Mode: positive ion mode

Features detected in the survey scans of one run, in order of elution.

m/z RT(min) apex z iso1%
532.470 17.09 3.1e1 - -
611.624 17.09 3.1e1 - -
527.535 17.09 2.0e1 - -
506.465 17.09 1.9e1 - -
702.678 17.10 3.9e1 - -
663.663 17.10 3.3e1 - -
599.515 17.10 2.8e1 - -
615.558 17.10 2.8e1 - -
555.569 17.10 2.4e1 - -
594.395 17.10 2.2e1 - -
521.484 17.10 2.2e1 - -
653.572 17.10 1.8e1 - -
197.980 17.10 1.8e1 - -
503.428 17.10 1.7e1 - -
688.663 17.11 4.6e1 - -
642.604 17.11 4.4e1 - -
524.518 17.11 4.4e1 1 55
702.690 17.11 4.2e1 - -
680.691 17.11 4.2e1 - -
182.193 17.11 3.3e1 - -
414.275 17.11 3.0e1 - -
573.506 17.11 2.6e1 - -
507.460 17.11 1.7e1 - -
543.466 17.11 1.2e1 - -
603.559 17.12 4.7e1 - -
551.528 17.12 3.9e1 - -
651.665 17.12 3.5e1 - -
566.893 17.12 2.8e1 - -
217.103 17.12 2.6e1 - -
639.553 17.12 2.2e1 - -
722.726 17.12 1.9e1 - -
273.166 17.12 5.4e1 - -
129.989 17.12 4.7e1 - -
700.670 17.12 4.1e1 - -
355.285 17.12 3.7e1 - -
567.557 17.12 3.6e1 - -
684.638 17.12 2.8e1 - -
626.653 17.12 2.7e1 - -
514.533 17.12 2.2e1 - -
391.285 17.12 1.7e1 - -
